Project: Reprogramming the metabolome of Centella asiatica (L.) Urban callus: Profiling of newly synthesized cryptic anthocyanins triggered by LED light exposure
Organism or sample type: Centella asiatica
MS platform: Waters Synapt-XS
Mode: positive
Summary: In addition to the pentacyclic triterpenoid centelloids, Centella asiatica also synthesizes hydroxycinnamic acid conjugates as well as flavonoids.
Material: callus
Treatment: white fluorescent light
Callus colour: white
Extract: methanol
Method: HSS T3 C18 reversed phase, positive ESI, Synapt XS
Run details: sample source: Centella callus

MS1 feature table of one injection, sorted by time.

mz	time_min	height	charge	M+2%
149.086	6.84	3.1e2	-	-
449.147	6.84	2.4e2	-	-
331.154	6.84	6.8e2	-	-
281.107	6.85	4.7e2	-	-
229.171	6.85	2.7e2	-	-
217.172	6.86	4.9e2	-	-
158.015	6.87	4.1e2	-	-
195.079	6.89	2.9e2	-	-
194.132	6.90	2.4e2	-	-
398.138	6.91	4.8e2	-	-
247.182	6.93	3.4e2	-	-
171.163	6.96	3.2e2	-	-
398.137	6.97	5.7e2	-	-
371.294	6.98	5.0e2	-	-
280.104	6.99	2.7e2	-	-
200.004	7.00	6.1e2	-	-
384.177	7.00	4.2e2	-	-
356.132	7.00	3.1e2	-	-
426.219	7.00	2.3e2	-	-
499.182	7.01	4.2e2	-	-
403.092	7.01	2.6e2	-	-
389.135	7.01	2.5e2	-	-
384.181	7.02	4.4e2	-	-
697.222	7.04	2.9e2	1	-
403.095	7.05	3.7e2	-	-
449.144	7.05	4.8e2	-	-
697.213	7.05	4.2e2	-	-
171.162	7.05	3.6e2	-	-
223.117	7.05	2.6e2	-	-
187.140	7.06	2.6e2	-	-
363.104	7.07	4.2e2	1	-
194.130	7.07	2.4e2	-	-
426.227	7.07	2.3e2	-	-
441.138	7.08	2.5e2	-	-
238.175	7.08	2.8e2	-	-
223.114	7.10	3.9e2	-	-
421.220	7.10	2.8e2	-	-
391.116	7.10	6.0e2	-	-
280.118	7.12	3.0e2	-	-
425.175	7.13	8.2e2	1	-
211.161	7.14	3.8e2	-	-
697.220	7.14	3.7e2	-	-
245.112	7.14	2.3e2	-	-
302.228	7.14	6.2e2	-	-
697.209	7.14	3.5e2	1	-
302.232	7.15	4.3e2	-	-
245.116	7.17	2.3e2	-	-
399.147	7.17	2.4e2	-	-
187.142	7.18	2.4e2	-	-
391.118	7.18	7.2e2	-	-
191.007	7.19	3.1e2	-	-
265.174	7.19	6.4e2	-	-
403.094	7.19	4.3e2	1	-
399.137	7.19	2.3e2	-	-
364.155	7.19	2.3e2	-	-
385.147	7.21	3.1e2	-	-
402.170	7.21	2.9e2	-	-
247.183	7.23	5.1e2	-	-
238.174	7.23	4.1e2	-	-
331.123	7.23	3.6e2	-	-
407.124	7.23	2.3e2	-	-
402.178	7.24	2.6e2	-	-
327.166	7.25	2.6e2	-	-
402.170	7.26	2.7e2	-	-
362.219	7.26	3.8e2	-	-
697.205	7.27	3.1e2	-	-
365.154	7.27	2.7e2	-	-
369.105	7.27	5.8e2	-	-
362.224	7.28	3.3e2	-	-
191.010	7.29	2.9e2	-	-
362.212	7.29	2.7e2	1	-
245.113	7.29	2.3e2	-	-
327.175	7.30	2.6e2	-	-
697.243	7.30	2.4e2	-	-
369.109	7.31	6.9e2	-	-
555.214	7.31	2.3e2	-	-
280.117	7.32	2.8e2	-	-
191.007	7.32	2.6e2	-	-
194.133	7.33	2.4e2	-	-
697.201	7.34	4.8e2	-	-
697.219	7.35	8.4e2	1	-
439.134	7.36	2.6e2	-	-
396.179	7.37	5.8e2	-	-
348.096	7.37	3.4e2	-	-
396.184	7.38	4.7e2	1	-
439.134	7.38	2.6e2	-	-
211.161	7.39	2.8e2	-	-
200.004	7.40	5.6e2	-	-
191.008	7.40	2.8e2	-	-
158.015	7.41	3.8e2	-	-
171.163	7.41	3.5e2	-	-
245.117	7.43	2.4e2	-	-
187.141	7.44	2.7e2	-	-
401.136	7.44	3.8e2	1	-
227.102	7.44	3.6e2	-	-
280.119	7.44	2.6e2	-	-
475.232	7.44	2.3e2	-	-
369.146	7.44	3.0e2	-	-
224.145	7.46	4.0e2	-	-
376.189	7.47	2.9e2	-	-
345.170	7.47	2.3e2	-	-
177.069	7.47	4.1e2	-	-
401.127	7.47	2.6e2	-	-
287.076	7.48	8.0e2	-	-
369.149	7.48	3.8e2	-	-
241.174	7.48	2.4e2	-	-
698.230	7.49	5.3e2	-	-
441.132	7.49	2.8e2	-	-
369.143	7.49	2.8e2	-	-
423.123	7.50	2.8e2	-	-
224.146	7.52	3.7e2	-	-
257.114	7.52	2.4e2	-	-
225.143	7.55	3.0e2	-	-
396.183	7.55	2.9e2	1	-
334.164	7.55	2.3e2	-	-
224.144	7.55	3.5e2	-	-
401.133	7.55	2.8e2	-	-
340.195	7.56	3.0e2	-	-
431.248	7.56	3.2e2	-	-
334.170	7.58	2.6e2	-	-
224.147	7.59	2.9e2	-	-
229.167	7.59	2.9e2	-	-
229.171	7.60	3.1e2	-	-
401.141	7.62	2.3e2	-	-
288.080	7.63	2.9e2	-	-
274.195	7.63	4.7e2	-	-
224.145	7.64	4.0e2	-	-
199.195	7.65	2.3e2	-	-
225.144	7.66	2.3e2	-	-
181.063	7.66	3.0e2	-	-
697.228	7.66	2.3e2	-	-
163.052	7.67	5.3e2	-	-
441.136	7.67	3.2e2	-	-
268.185	7.68	3.5e2	-	-
441.142	7.68	3.0e2	-	-
190.104	7.68	2.6e2	-	-
194.133	7.68	2.3e2	-	-
228.160	7.69	6.6e2	-	-
248.131	7.70	2.4e2	-	-
509.214	7.70	2.4e2	1	-
638.194	7.71	2.4e2	-	-
434.165	7.71	2.8e2	-	-
389.216	7.72	2.4e2	-	-
378.243	7.72	3.6e2	-	-
433.164	7.75	4.2e2	-	-
171.162	7.76	3.1e2	-	-
391.240	7.76	2.4e2	-	-
245.205	7.76	4.1e2	-	-
231.130	7.76	8.1e2	-	-
638.202	7.77	3.6e2	1	-
227.156	7.77	4.2e2	-	-
378.242	7.77	3.0e2	-	-
585.331	7.77	2.6e2	-	-
191.007	7.78	3.1e2	-	-
300.180	7.78	3.0e2	-	-
280.115	7.79	2.6e2	-	-
280.121	7.80	2.8e2	-	-
326.232	7.81	2.3e2	-	-
305.089	7.81	7.1e2	1	-
467.153	7.81	7.0e2	-	-
390.206	7.81	3.5e2	-	-
193.101	7.82	4.7e2	-	-
395.161	7.82	3.1e2	-	-
245.113	7.82	2.7e2	-	-
411.127	7.82	2.4e2	-	-
277.140	7.82	7.5e2	-	-
263.162	7.83	5.6e2	-	-
638.200	7.84	2.5e2	-	-
418.168	7.84	3.3e2	-	-
225.092	7.84	2.4e2	-	-
272.132	7.85	4.0e2	-	-
423.121	7.85	2.5e2	-	-
280.119	7.85	2.8e2	-	-
392.236	7.86	3.3e2	-	-
158.012	7.86	2.4e2	-	-
247.186	7.86	2.3e2	-	-
442.265	7.87	2.9e2	-	-
194.133	7.87	2.7e2	-	-
531.199	7.88	3.0e2	-	-
272.134	7.89	6.8e2	-	-
247.187	7.89	2.5e2	-	-
195.130	7.90	3.6e2	-	-
441.269	7.91	6.6e2	1	-
344.207	7.92	2.5e2	-	-
354.310	7.92	2.9e2	1	-
247.182	7.92	2.6e2	-	-
405.144	7.92	2.4e2	-	-
291.156	7.93	3.4e2	-	-
300.177	7.95	4.1e2	-	-
231.067	7.95	3.0e2	-	-
384.217	7.97	5.0e2	-	-
389.177	7.97	7.3e2	-	-
263.161	7.98	3.6e2	-	-
516.253	7.98	7.6e2	1	-
312.216	7.98	6.7e2	-	-
252.106	7.98	5.0e2	-	-
517.248	7.98	2.4e2	-	-
349.177	7.98	5.5e2	-	-
171.163	7.98	3.1e2	-	-
389.171	8.00	6.0e2	-	-
450.147	8.00	3.1e2	-	-
252.106	8.01	5.8e2	-	-
384.216	8.01	3.3e2	-	-
245.204	8.01	5.4e2	-	-
535.145	8.02	2.4e2	-	-
441.137	8.03	4.7e2	1	-
428.208	8.03	3.6e2	1	-
191.010	8.03	2.6e2	-	-
423.125	8.03	6.6e2	-	-
433.166	8.03	3.5e2	-	-
441.267	8.04	6.9e2	1	-
229.115	8.04	6.9e2	-	-
247.184	8.04	2.8e2	-	-
535.145	8.04	2.4e2	-	-
466.210	8.05	2.4e2	-	-
245.118	8.06	2.7e2	-	-
641.186	8.06	7.7e2	-	-
355.128	8.06	2.4e2	-	-
284.117	8.07	5.2e2	1	-
194.134	8.07	2.3e2	-	-
467.259	8.07	2.7e2	-	-
398.137	8.07	2.7e2	-	-
163.088	8.08	4.9e2	-	-
179.082	8.08	2.8e2	-	-
158.015	8.08	3.1e2	-	-
387.120	8.08	2.3e2	-	-
387.153	8.09	3.4e2	-	-
302.228	8.09	2.4e2	-	-
382.202	8.09	2.3e2	-	-
280.118	8.10	2.9e2	-	-
457.145	8.11	3.3e2	1	-
187.138	8.11	2.4e2	-	-
405.166	8.11	2.3e2	-	-
400.210	8.12	2.3e2	-	-
387.123	8.12	2.5e2	-	-
400.204	8.12	2.4e2	-	-
642.215	8.13	5.6e2	-	-
507.207	8.13	7.6e2	-	-
449.139	8.13	6.0e2	1	-
642.198	8.13	4.7e2	-	-
191.008	8.14	3.0e2	-	-
405.174	8.14	2.8e2	-	-
375.123	8.14	2.9e2	1	-
535.143	8.14	2.5e2	-	-
357.112	8.14	2.6e2	-	-
429.213	8.14	2.4e2	-	-
328.213	8.15	2.6e2	-	-
357.104	8.16	2.5e2	-	-
305.174	8.16	6.9e2	1	-
354.310	8.16	2.6e2	-	-
460.146	8.16	2.3e2	-	-
171.161	8.17	2.7e2	-	-
507.216	8.17	3.8e2	-	-
195.045	8.18	4.2e2	-	-
434.170	8.18	2.5e2	1	-
200.004	8.18	5.7e2	-	-
443.116	8.18	5.4e2	-	-
465.100	8.18	4.3e2	1	-
535.161	8.18	2.6e2	-	-
450.144	8.20	2.6e2	-	-
428.250	8.21	2.8e2	-	-
428.239	8.21	3.1e2	-	-
627.211	8.23	5.3e2	-	-
158.015	8.23	3.2e2	-	-
627.205	8.24	5.4e2	1	-
441.268	8.24	5.4e2	-	-
463.173	8.24	3.4e2	1	-
171.162	8.25	3.0e2	-	-
465.223	8.25	2.7e2	-	-
230.119	8.26	3.6e2	-	-
479.296	8.26	3.6e2	1	-
281.172	8.26	3.1e2	-	-
443.236	8.26	6.6e2	1	-
281.168	8.26	2.7e2	-	-
1069.307	8.27	4.0e2	-	-
516.253	8.27	8.3e2	1	16
389.173	8.27	3.3e2	-	-
1069.263	8.27	2.5e2	-	-
697.212	8.28	3.4e2	1	-
367.186	8.29	4.0e2	-	-
263.160	8.30	7.6e2	-	-
463.171	8.30	6.8e2	-	-
449.134	8.31	4.7e2	-	-
1070.305	8.31	2.8e2	-	-
697.199	8.31	2.4e2	-	-
1069.286	8.32	4.3e2	1	-
373.210	8.32	2.9e2	-	-
536.158	8.32	2.4e2	-	-
163.052	8.33	2.4e2	-	-
337.118	8.34	6.2e2	-	-
441.267	8.34	5.5e2	-	-
1069.314	8.34	2.5e2	-	-
354.312	8.34	2.4e2	-	-
451.156	8.34	3.6e2	-	-
171.162	8.34	3.0e2	-	-
194.133	8.34	2.6e2	-	-
280.117	8.37	3.0e2	-	-
346.137	8.37	3.4e2	-	-
324.217	8.38	4.6e2	-	-
247.184	8.38	2.7e2	-	-
445.198	8.39	3.8e2	-	-
449.153	8.39	2.6e2	-	-
171.164	8.40	2.6e2	-	-
638.205	8.41	3.9e2	1	-
200.004	8.42	5.4e2	-	-
555.169	8.42	4.7e2	-	-
366.170	8.42	4.0e2	-	-
405.203	8.42	3.1e2	-	-
440.153	8.42	5.4e2	-	-
537.162	8.42	2.6e2	-	-
575.147	8.42	4.2e2	1	-
218.119	8.42	2.4e2	-	-
305.089	8.43	7.5e2	-	-
354.308	8.43	2.6e2	-	-
442.275	8.43	2.3e2	-	-
525.258	8.44	7.9e2	1	-
224.143	8.45	3.4e2	-	-
303.156	8.45	2.9e2	-	-
282.175	8.46	3.2e2	-	-
280.118	8.46	2.8e2	-	-
303.151	8.46	2.7e2	-	-
194.134	8.46	2.4e2	-	-
280.137	8.47	4.0e2	-	-
163.055	8.47	2.4e2	-	-
411.137	8.47	4.7e2	1	-
439.211	8.48	2.8e2	-	-
638.207	8.48	2.9e2	-	-
439.204	8.48	2.8e2	1	-
405.195	8.49	3.0e2	-	-
351.135	8.49	2.3e2	-	-
247.183	8.49	2.5e2	-	-
409.143	8.50	4.7e2	-	-
598.256	8.51	2.3e2	-	-
377.117	8.51	2.4e2	-	-
280.117	8.52	2.5e2	-	-
355.133	8.53	6.3e2	1	17
441.263	8.53	4.2e2	-	-
171.162	8.53	2.5e2	-	-
447.175	8.55	6.0e2	1	15
195.129	8.55	2.3e2	-	-
166.101	8.55	5.8e2	-	-
389.190	8.55	2.7e2	-	-
672.178	8.56	2.7e2	-	-
200.007	8.57	4.1e2	-	-
147.055	8.57	2.4e2	-	-
412.128	8.57	2.4e2	-	-
672.197	8.58	2.7e2	1	-
221.097	8.59	2.4e2	-	-
308.116	8.59	3.3e2	-	-
518.250	8.59	3.0e2	-	-
394.143	8.60	5.2e2	-	-
158.974	8.60	3.6e2	-	-
517.256	8.60	6.4e2	-	-
438.153	8.60	3.0e2	-	-
314.173	8.61	4.0e2	-	-
287.079	8.61	3.8e2	-	-
389.186	8.62	5.6e2	-	-
194.133	8.62	2.4e2	-	-
445.174	8.63	2.4e2	-	-
422.234	8.64	5.2e2	1	-
191.009	8.64	2.4e2	-	-
174.142	8.64	2.3e2	-	-
354.312	8.64	2.4e2	-	-
538.160	8.65	2.4e2	-	-
553.160	8.66	5.4e2	-	-
330.556	8.66	3.0e2	3	-
484.218	8.66	2.6e2	1	-
467.194	8.66	3.7e2	1	-
287.075	8.67	3.6e2	-	-
429.164	8.67	3.2e2	-	-
247.185	8.67	2.4e2	-	-
163.052	8.67	4.5e2	-	-
345.141	8.67	2.5e2	-	-
305.122	8.67	7.2e2	-	-
317.215	8.68	4.7e2	-	-
354.233	8.69	2.8e2	-	-
372.238	8.69	2.3e2	-	-
345.136	8.69	2.9e2	-	-
640.379	8.69	2.5e2	-	-
340.184	8.70	4.8e2	-	-
158.015	8.70	3.0e2	-	-
449.140	8.70	2.6e2	-	-
354.228	8.70	6.5e2	1	-
345.145	8.70	2.4e2	-	-
715.214	8.71	5.8e2	-	-
199.047	8.72	2.6e2	-	-
191.008	8.72	2.7e2	-	-
302.173	8.74	2.6e2	-	-
223.113	8.74	7.2e2	-	-
425.176	8.74	5.5e2	1	-
473.145	8.75	6.9e2	-	-
224.146	8.75	3.8e2	-	-
205.100	8.76	3.3e2	-	-
181.147	8.76	2.4e2	-	-
247.187	8.76	2.3e2	-	-
187.140	8.76	3.3e2	-	-
481.169	8.77	2.5e2	-	-
301.093	8.77	3.6e2	-	-
263.158	8.77	2.9e2	-	-
280.119	8.77	2.5e2	-	-
